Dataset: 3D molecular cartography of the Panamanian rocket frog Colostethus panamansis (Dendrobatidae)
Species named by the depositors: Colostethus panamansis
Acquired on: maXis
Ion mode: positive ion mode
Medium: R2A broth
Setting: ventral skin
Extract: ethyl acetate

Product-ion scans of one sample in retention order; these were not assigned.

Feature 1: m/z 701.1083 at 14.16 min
strong (>30%): 194.0210 226.9518 351.0588 373.0427
medium (5-30%): 158.9654 333.0568 362.9259 374.0428 430.9937 441.0304 544.0777 545.0793 698.9442 701.1136
weak (<5%): 184.9763 216.9200 227.9559 251.0265 252.9651 301.2871 302.1766 351.1279 352.0576 353.0554 373.1471 375.0536 430.9191 431.9948 433.0027 452.9897 470.9938 498.9822 499.0143 500.9965 509.0219 546.0969

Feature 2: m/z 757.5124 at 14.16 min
strong (>30%): 757.5189
medium (5-30%): 216.9245 226.9519 352.9009 373.0479 420.8867
weak (<5%): 129.1040 137.0373 171.0366 210.8912 218.9214 299.0636 320.9564 339.0208 346.9631 362.9247 415.0238 430.9103 433.0068 441.0250 441.9883 445.2755 486.9279 488.9421 498.9938 501.1342 535.0330 536.0349 539.0070 550.9247 552.0134 556.9424 560.9490 566.9710 723.1096 755.4677

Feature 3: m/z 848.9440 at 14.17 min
strong (>30%): 373.0446 441.0292 509.0160
medium (5-30%): 226.9521 251.0304 362.9259 374.0457 442.0358 443.0342 510.0137 530.9973 535.0314 577.0059 645.0110 723.0952 724.0975 845.5944
weak (<5%): 158.9591 177.0497 250.9999 252.9704 320.9509 349.9717 375.0400 388.9367 401.2720 462.9979 481.0341 507.1454 578.0010 598.9896 600.9903 644.9753 725.0947 791.0850 845.5477

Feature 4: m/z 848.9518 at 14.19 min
strong (>30%): 373.0439 441.0303 509.0197
medium (5-30%): 226.9522 362.9225 374.0417 375.0420 442.0316 443.0261 481.0370 510.0169 530.9893 577.0003 644.9913
weak (<5%): 158.9624 173.1006 252.0431 252.9644 294.9385 373.2261 375.0755 388.9474 413.0362 441.0962 456.9334 463.0098 535.0300 549.0269 575.0425 578.9940 634.0345 644.0795 646.0105 650.8693 723.0728 724.1044

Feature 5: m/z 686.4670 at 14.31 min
strong (>30%): 549.4866
medium (5-30%): 120.9652 164.0080 237.2215 239.2335 280.2598 523.4716 524.4767 545.4577 547.4723 643.4272 686.4750
weak (<5%): 95.0884 123.1157 135.1159 145.9991 151.1470 211.2059 219.2123 311.2576 313.2690 387.1920 546.4621 548.4758 644.4438

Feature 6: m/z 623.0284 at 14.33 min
strong (>30%): 540.0056 623.0315
medium (5-30%): 289.9425 331.9548 393.9684 413.9750 415.9699 455.9893 457.9836 475.9897 477.9908 478.9907 541.0068 558.0199 559.0239
weak (<5%): 287.9497 288.9340 290.9250 333.9467 354.9415 371.9627 373.9677 414.9793 416.9589

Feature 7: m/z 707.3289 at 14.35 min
strong (>30%): 138.0536 168.0636 186.0776 229.1553 276.1084 337.1778 378.2035 379.2044
medium (5-30%): 126.0541 144.0635 164.0070 205.0941 219.1099 227.1430 230.1596 231.1699 235.1414 292.1950 307.1681 308.1800 309.1781 312.1913 319.0213 336.1938 338.2064 354.2050 380.2152 396.2113 397.2218 398.2238 414.2217 547.4661 563.5143 564.5150 566.4899 569.4376

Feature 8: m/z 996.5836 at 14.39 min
strong (>30%): 549.4868 550.4879
medium (5-30%): 329.0800 551.4956 687.4651 688.4868
weak (<5%): 115.9604 137.1298 167.0804 311.2564 319.0282 325.2294 330.1380 345.0615 346.9969 351.0589 358.9714 383.2552 384.9935 387.1944 395.2960 422.0529 425.1878 523.4727 547.7728 552.5085 568.2310 576.4904 643.4293 659.1718 681.1647 686.4584 690.5026 691.4976 695.3111 809.1987

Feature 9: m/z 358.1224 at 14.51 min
strong (>30%): 211.0943 212.1020
medium (5-30%): 137.0684 142.0819 165.0875 210.0895 213.1023 312.1189 358.1245
weak (<5%): 125.1137 125.9839 131.9783 133.0066 136.0767 137.0433 144.0359 151.9597 166.0916 168.1106 170.0276 171.0504 172.8683 174.0701 183.1024 203.0325 208.9850 210.9562 222.1184 225.9610 236.1490 237.1369 257.0479 269.1264 313.1402 325.1374 341.2628

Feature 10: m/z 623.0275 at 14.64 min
strong (>30%): 477.9899 540.0062 558.0157 623.0320
medium (5-30%): 287.9467 289.9449 331.9520 351.9591 393.9702 413.9778 415.9724 455.9875 475.9927 541.0074
weak (<5%): 125.9920 245.9368 274.9332 291.9376 292.9230 311.9466 329.9606 333.9520 353.9565 354.9406 373.9670 457.9830 478.9871 559.0188

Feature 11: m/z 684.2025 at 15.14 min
strong (>30%): 622.0329
medium (5-30%): 97.0287 106.0503 175.1153 196.0855 233.1322 239.0974 241.0877 293.9508 302.0640 343.0163 353.1857 359.0228 459.0771 467.0096 475.0699 475.5106 481.4366 482.6764 487.4820 494.5587 520.5784 528.6644 539.1847 545.9558 554.2421 583.1830 589.0534 597.6545 616.2236 621.7320 623.0343 623.8590 628.2942 667.1138 677.7374

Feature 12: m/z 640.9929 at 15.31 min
strong (>30%): 112.0481 174.1332 229.1183 229.1492 284.0749 312.1626 318.1316 350.1051 371.1556 378.0529 396.6827 404.1208 438.9248 444.8514 446.3971 447.1328 459.1135 476.2198 484.4688 489.9238 494.1106 496.0324 503.4772 522.9269 524.8747 531.1265 549.5858 551.8375 558.9993 559.3185 580.0059 587.8970 592.7193 594.2245 602.0189 621.5999

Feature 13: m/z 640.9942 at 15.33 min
strong (>30%): 136.0615 235.1285 277.1356 317.0533 318.1396 345.6605 384.8935 395.6648 406.1192 430.6837 468.5162 477.2217 478.2866 486.5698 487.1011 494.0170 494.4121 499.7808 513.2089 523.2956 525.6599 526.4512 531.1538 531.3044 535.8293 542.2495 549.4861 552.6423 558.0998 573.3998 589.5051 595.8063 602.0323 622.0434 638.1923 640.9942

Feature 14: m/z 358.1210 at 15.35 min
strong (>30%): 211.0950 212.1024
medium (5-30%): 165.0953 166.0938 181.0644 210.0855 213.1088 241.9556 247.9267 291.9399 294.1118 312.1228 340.1151 353.9588 358.1208
weak (<5%): 110.0586 146.0738 189.9858 206.1273 214.1115 235.9492 236.1010 243.9393 249.1235 269.7691 274.0195 281.6921 298.1265 312.0584 332.0899

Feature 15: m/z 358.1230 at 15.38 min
strong (>30%): 211.0954 212.1018
medium (5-30%): 165.0874 166.0978 175.1234 213.1076 226.0822 258.9423 294.1078 340.1205 358.1278
weak (<5%): 95.0555 105.0274 110.0717 111.0856 122.0623 131.0149 136.0779 139.9867 152.0596 165.1398 196.0683 226.8947 236.1209 254.0790 254.9388 255.1196 312.1066 313.1238 355.9609

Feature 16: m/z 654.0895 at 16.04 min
strong (>30%): 136.0622
medium (5-30%): 109.0314 112.0517 119.0136 132.1015 137.0510 152.0577 164.0883 176.9949 203.1199 226.0879 243.0508 246.0613 281.0864 291.1346 326.0534 328.6549 330.0482 330.1982 348.0659 353.0876 354.1826 390.9424 391.2229 415.2279 512.2676 531.0925 537.2062 555.9018 557.2484 564.2475 578.4880 601.9643 629.6218 634.9429 654.0861

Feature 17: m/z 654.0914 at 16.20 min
strong (>30%): 136.0605
medium (5-30%): 97.0273 137.0672 145.0465 152.0557 214.1083 249.0881 301.1500 348.0765 399.1255 437.0964 457.9646 501.0341 507.9774 542.0634 591.2295 622.0229 629.4971
weak (<5%): 113.1109 139.0472 156.0749 183.1151 202.0831 226.0796 282.1026 305.0897 311.0005 353.9661 378.0536 395.1975 424.7873 438.0420 527.2377 564.7879 643.1300 652.0723

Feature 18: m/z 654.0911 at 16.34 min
strong (>30%): 136.0604 348.0699
medium (5-30%): 115.0459 152.0589 197.0984 199.0691 215.1215 217.0291 224.0844 224.9357 226.0817 227.0649 231.0956 260.1856 298.1201 307.0320 311.1400 318.0890 330.0569 337.1354 346.0226 357.2291 379.9655 386.0422 389.0038 395.1071 426.0835 428.0616 457.9839 460.2335 487.9376 522.7553 527.2513 575.2097 622.0238 623.0255

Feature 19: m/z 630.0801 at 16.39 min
strong (>30%): 112.0496
medium (5-30%): 95.0226 113.0548 127.0433 152.0570 176.9921 184.1400 224.0742 254.0838 254.1022 285.0631 297.0573 306.0427 324.0574 328.0316 336.1526 364.0836 393.1122 395.0318 403.0569 412.9761 459.1232 462.1447 531.0627 532.1298 621.9501
weak (<5%): 148.0341 173.0523 190.0504 191.0435 247.1163 336.0716 385.0564 480.5698 532.9247 539.9983

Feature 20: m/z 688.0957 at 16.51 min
strong (>30%): 152.0558
medium (5-30%): 121.0809 139.0913 171.0718 208.0746 218.1348 226.0374 236.1071 254.0832 286.0059 295.1380 303.0850 314.1084 314.9122 315.1072 315.1577 324.9789 343.0142 356.0657 360.0201 361.1951 364.0576 365.0708 367.6758 390.8710 408.0494 430.0928 458.0839 468.8871 476.9536 552.1586 556.3460 581.2935 603.5237 622.0120 685.2552

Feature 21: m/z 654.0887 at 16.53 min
strong (>30%): 136.0614
medium (5-30%): 115.0408 137.0637 152.0545 162.0865 174.0430 181.0621 187.1053 208.1077 218.0853 224.0720 276.9147 312.0445 326.9474 330.0605 348.0711 352.0427 368.0017 377.8206 399.0175 428.0303 441.8892 449.9223 452.1354 455.1075 493.1432 538.1265 540.0185 542.0471 551.8531 552.9125 555.1256 622.0245 654.0919
weak (<5%): 427.1223 622.3935

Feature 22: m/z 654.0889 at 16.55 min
strong (>30%): 136.0619
medium (5-30%): 97.0314 102.0545 136.0947 137.0600 152.0537 176.9926 197.1374 228.0794 260.1207 306.0489 330.0606 331.0542 348.0819 372.0312 420.0269 421.0901 428.0332 474.9702 622.0081 623.0413
weak (<5%): 138.0665 154.0512 177.9906 181.0397 258.1005 310.0982 312.0567 314.1359 442.1628 484.1759 541.0405 557.1230 558.0220 561.1594 636.5580

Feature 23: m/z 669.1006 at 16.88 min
strong (>30%): 152.0563 622.0320
medium (5-30%): 97.0321 112.0489 136.0625 146.0292 153.0345 166.0537 176.9927 178.0025 224.0724 227.0271 270.1606 302.0806 321.9686 331.0937 347.0248 349.1468 360.0622 362.0520 381.8716 388.2287 418.9979 420.0335 420.0835 420.1206 420.1602 423.1469 456.0386 516.8583 540.0248 559.0474 568.2289 623.0339 649.9955 653.1876

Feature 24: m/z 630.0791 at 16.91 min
strong (>30%): 112.0500
medium (5-30%): 112.0868 113.0507 126.0660 135.0302 136.0658 147.1072 152.0569 153.0464 172.0511 177.9952 208.0868 213.0105 213.0321 236.0769 240.0181 254.0920 291.0320 306.0597 307.0414 324.0615 328.9258 351.1332 353.0637 358.9075 373.0111 379.9220 421.0661 435.1033 477.1908 493.0778 514.0906 523.1351 569.9101 580.0079 611.1215

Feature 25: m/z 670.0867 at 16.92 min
strong (>30%): 152.0576 622.0328
medium (5-30%): 95.0224 112.0508 153.0610 191.0526 195.0811 312.0029 333.0533 340.0153 420.0863 454.0562 460.9555 562.0361 606.2956
weak (<5%): 110.0379 164.9887 171.0762 244.9501 266.0090 281.0859 330.0571 358.9241 368.8057 389.8746 415.9738 459.0002 463.9452 475.9355 516.9362 556.0011 556.9457 558.0860 562.0013 652.1852 655.7197

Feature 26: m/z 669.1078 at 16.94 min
strong (>30%): 152.0571 622.0303
medium (5-30%): 112.0406 136.0646 137.0573 169.0711 176.9941 227.0844 235.1365 246.0547 246.1190 246.9313 266.9975 288.0344 296.8605 308.0328 324.0637 334.8283 343.9944 346.0475 347.0293 370.0671 376.8231 420.0486 438.0219 458.0589 463.1541 478.9749 563.1435 578.8248 623.0358
weak (<5%): 299.0550 556.9886 585.2052

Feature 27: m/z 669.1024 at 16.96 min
strong (>30%): 152.0544 622.0320
medium (5-30%): 110.0381 112.0509 136.0601 153.0541 176.9929 188.9915 226.0796 262.8915 321.1283 326.1074 329.8364 411.9321 421.0581 458.0703 477.9679 482.0501 540.0008 556.1832 558.0557 622.1640 623.0338
weak (<5%): 138.0654 187.1028 239.0879 244.1270 246.0676 259.0825 291.0156 347.0053 436.0875 448.9320 522.0042 604.3001 650.0469

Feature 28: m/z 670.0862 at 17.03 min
strong (>30%): 152.0547 622.0292
medium (5-30%): 128.0687 130.0973 135.0330 153.0533 154.0493 176.9925 177.9993 179.0349 250.9759 262.8897 265.9852 274.9878 280.0386 306.0445 360.9043 368.0139 375.0820 413.9760 415.2294 422.0685 430.0916 457.9876 458.0559 458.0890 459.0651 460.9635 475.0247 476.9852 477.9897 487.9200 540.0164 621.1588 623.0314 670.0879

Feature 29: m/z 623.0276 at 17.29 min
strong (>30%): 477.9892 540.0057 623.0328
medium (5-30%): 289.9419 331.9539 351.9600 393.9713 413.9771 415.9731 455.9865 457.9835 475.9943 541.0101 558.0169
weak (<5%): 125.9922 269.9359 287.9479 290.9278 291.9385 329.9584 333.9507 353.9541 373.9631 395.9649 478.9877 559.0219

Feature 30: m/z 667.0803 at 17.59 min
strong (>30%): 622.0373
medium (5-30%): 112.0480 152.0545 153.0414 206.9984 221.1127 355.1093 385.4362 421.8413 423.8011 440.9727 455.9859 457.9746 468.2006 539.9947 540.0229 558.0159 623.0195
weak (<5%): 224.0744 228.0825 360.0135 454.9461 520.1116 581.1259 620.6593 624.0523

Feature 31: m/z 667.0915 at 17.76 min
strong (>30%): 622.0369
medium (5-30%): 112.0533 152.0585 238.9660 526.2291 540.0003 559.0220 621.6660 623.0264 624.0311
weak (<5%): 142.9387 153.0427 296.8672 345.9644 353.9462 386.8275 394.0152 394.8325 418.2088 425.2101 469.9590 475.9948 482.0201 482.9045 500.7904 520.0095 650.0282

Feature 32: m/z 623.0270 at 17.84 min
strong (>30%): 477.9884 540.0060 623.0316
medium (5-30%): 289.9431 331.9561 351.9603 393.9706 413.9762 415.9722 455.9865 457.9833 475.9945 541.0077 558.0157
weak (<5%): 269.9362 287.9475 290.9286 291.9393 329.9559 333.9510 353.9558 373.9632 391.9744 395.9682 411.9804 478.9864 559.0172

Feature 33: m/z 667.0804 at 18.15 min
strong (>30%): 622.0311
medium (5-30%): 152.0490 152.0606 186.9545 224.0753 291.9301 308.9322 329.8390 398.8691 470.1821 493.0238 540.0085 558.0067 623.0300

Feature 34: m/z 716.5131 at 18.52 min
strong (>30%): 575.5040 576.5046
medium (5-30%): 219.2073 224.0722 237.2228 247.2437 280.2638 318.1271 381.1127 577.5256 622.0173 670.4599
weak (<5%): 107.0814 127.0471 148.0575 179.0723 210.0390 216.0677 217.0817 220.1072 220.2109 229.1506 246.0552 259.9904 260.1658 267.0021 281.1089 308.2948 322.1265 345.1422 421.0674 478.0965 504.1850 531.2988 586.1647 605.2708

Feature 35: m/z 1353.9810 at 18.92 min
strong (>30%): 523.4778 549.4897 550.4925 664.4908 690.5073
medium (5-30%): 521.4492 524.4764 525.4968 551.4982 575.4990 665.4933 686.4528 691.5210 712.4878 713.4827 738.5219
weak (<5%): 164.0066 182.0185 286.1873 291.0718 295.1534 346.0407 483.1676 524.5910 545.6135 564.3407 576.5085 663.1801 665.2115 692.5097 693.4987 728.4815 735.4719 785.3162 821.1558 827.2873

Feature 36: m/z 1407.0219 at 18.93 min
strong (>30%): 549.4858 550.4971 575.5042 576.5047 690.5114 712.4814 716.5232
medium (5-30%): 164.0057 280.2627 551.5098 577.5131 686.4662 691.5093 692.5055 713.4965 714.4890 717.5147 718.5245
weak (<5%): 121.0037 385.1250 418.2773 434.2685 440.2843 546.1304 551.4521 571.4742 664.4854 687.4955 690.4174 691.2003 715.5081 717.3893 725.2516 738.4950 738.5486 739.5106

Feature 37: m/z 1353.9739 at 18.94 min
strong (>30%): 523.4714 524.4761 549.4888 550.4886 690.5110
medium (5-30%): 525.4711 551.5037 664.4880 665.4850 666.4935 686.4809 691.5150 712.4824
weak (<5%): 111.0820 208.0486 306.0783 373.2427 454.3049 455.2902 515.8280 526.1862 526.4810 547.4557 547.4932 549.4191 550.7495 575.4951 664.2377 687.4678 692.5086 712.5355 734.4716 738.5093 921.3611 1133.6168 1254.6633

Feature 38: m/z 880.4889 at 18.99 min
strong (>30%): 549.4785 734.4684
medium (5-30%): 95.0517 115.0735 135.1210 201.0488 239.2382 312.0674 314.1095 337.0859 355.0893 386.1367 418.9302 478.0959 489.3327 523.4665 550.4995 560.5004 575.4872 598.2223 626.1517 735.4677 736.4903 816.2661 877.3539
weak (<5%): 225.1257 253.1019 293.1110 308.0886 325.9241 341.9476 414.1990 417.1441 588.3736 642.4409 721.3387

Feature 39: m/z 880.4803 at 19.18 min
strong (>30%): 549.4868 734.4744 735.4803
medium (5-30%): 167.9813 550.4902 575.5057 736.4874
weak (<5%): 109.0974 111.0857 119.0807 125.0649 130.0873 165.0205 174.0929 177.1687 185.9935 191.1243 209.0863 224.0118 238.0605 239.2346 265.0778 279.1465 285.1353 330.0854 414.2679 429.0652 523.4749 539.2181 571.4714 677.5591 691.4302 708.4637 712.4849 768.5004 878.4432

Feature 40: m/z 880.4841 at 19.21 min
strong (>30%): 734.4692 735.4706
medium (5-30%): 115.0775 164.0038 165.0240 287.1368 523.4620 549.4882 550.4967 578.5067 708.4546 736.4775
weak (<5%): 125.0606 137.1309 153.0296 182.1279 188.0879 189.0542 194.1139 209.0013 221.0815 234.0821 238.1097 281.2876 285.0997 309.1628 361.1831 383.0735 435.1906 496.1732 551.4951 575.5171 576.5158 577.5192 604.5351 844.6204
